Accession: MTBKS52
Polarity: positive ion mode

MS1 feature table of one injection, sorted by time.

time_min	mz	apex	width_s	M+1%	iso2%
16.01	682.631	2.0e1	5	-	-
16.02	605.570	4.7e1	5	-	-
16.02	635.630	4.0e1	13	-	-
16.02	498.506	3.3e1	7	-	-
16.02	569.585	2.8e1	4	-	-
16.02	675.667	2.2e1	6	-	-
16.02	587.532	2.2e1	4	-	-
16.02	141.957	1.9e1	8	-	-
16.02	716.215	1.1e1	9	-	-
16.02	526.532	4.8e1	11	-	-
16.02	588.551	4.8e1	7	-	-
16.02	581.592	4.2e1	4	-	-
16.02	570.607	2.3e1	3	-	-
16.02	513.520	2.2e1	4	-	-
16.02	101.507	1.8e1	5	-	-
16.02	740.702	1.6e1	6	-	-
16.02	371.281	1.2e1	5	-	-
16.03	607.592	4.8e1	5	-	-
16.03	581.581	4.5e1	15	-	-
16.03	658.626	4.2e1	7	-	-
16.03	601.551	3.1e1	8	-	-
16.03	535.498	3.0e1	7	-	-
16.03	186.980	2.9e1	9	-	-
16.03	597.627	2.3e1	3	-	-
16.03	673.645	2.2e1	6	-	-
16.03	544.485	1.7e1	4	-	-
16.04	243.888	5.6e1	9	-	-
16.04	646.635	5.0e1	5	-	-
16.04	674.655	4.5e1	13	-	-
16.04	145.959	2.6e1	3	-	-
16.04	103.958	2.5e1	16	-	-
16.04	511.498	2.1e1	5	-	-
16.04	726.688	1.6e1	4	-	-
16.05	603.569	4.0e1	5	-	-
16.05	680.675	3.0e1	3	-	-
16.05	631.600	2.5e1	3	-	-
16.05	497.485	2.2e1	5	-	-
16.05	528.544	2.1e1	11	-	-
16.05	170.095	1.7e1	9	-	-
16.05	466.429	1.5e1	4	-	-
16.05	481.448	1.2e1	5	-	-
16.05	542.432	1.0e1	9	-	-
16.06	596.605	5.0e1	5	-	-
16.06	628.595	3.9e1	5	-	-
16.06	678.685	3.7e1	9	-	-
16.06	626.651	3.1e1	5	-	-
16.06	561.508	2.3e1	5	-	-
16.06	527.545	2.2e1	5	-	-
16.06	100.956	1.1e1	4	-	-
16.07	619.601	4.3e1	24	-	-
16.07	496.480	3.6e1	4	-	-
16.07	667.691	1.5e1	3	-	-
16.07	171.150	1.3e1	4	-	-
16.08	540.552	4.7e1	4	-	-
16.08	677.657	2.2e1	4	-	-
16.08	626.540	2.0e1	3	-	-
16.08	588.541	5.0e1	6	-	-
16.08	572.525	3.0e1	4	-	-
16.08	673.634	2.7e1	4	-	-
16.08	716.713	2.6e1	3	-	-
16.08	558.499	2.1e1	4	-	-
16.08	101.506	1.4e1	9	-	-
16.08	105.954	1.0e1	5	-	-
16.09	549.509	3.1e1	7	-	-
16.09	509.490	2.4e1	6	-	-
16.09	217.106	1.8e1	4	-	-
16.10	548.515	5.1e1	8	-	-
16.10	512.509	4.5e1	7	-	-
16.10	577.541	3.8e1	8	-	-
16.10	136.026	2.3e1	2	-	-
16.10	704.715	2.2e1	5	-	-
16.10	407.337	1.8e1	7	-	-
16.10	458.460	1.2e1	3	-	-
16.11	609.623	3.2e1	8	-	-
16.11	714.694	1.8e1	4	-	-
16.11	457.330	1.5e1	6	-	-
16.11	501.403	1.4e1	4	-	-
16.11	138.977	1.1e1	6	-	-
16.12	593.580	5.5e1	10	-	-
16.12	602.565	5.3e1	13	-	-
16.12	563.530	3.8e1	5	-	-
16.12	647.616	3.0e1	4	-	-
16.12	561.504	2.7e1	8	-	-
16.12	533.481	1.7e1	12	-	-
16.13	574.532	4.8e1	13	-	-
16.13	522.501	4.7e1	15	-	-
16.13	182.965	4.6e1	6	-	-
16.13	588.555	4.3e1	5	-	-
16.13	601.534	3.1e1	4	-	-
16.13	465.411	1.1e1	5	-	-
16.13	539.528	4.4e1	10	-	-
16.13	510.503	4.3e1	4	-	-
16.13	549.524	3.0e1	6	-	-
16.13	182.195	2.9e1	3	-	-
16.13	114.016	1.3e1	11	-	-
16.13	677.523	1.2e1	4	-	-
16.14	524.509	4.6e1	5	-	-
16.14	702.700	3.1e1	4	-	-
16.14	688.672	3.0e1	3	-	-
16.14	637.646	2.9e1	5	-	-
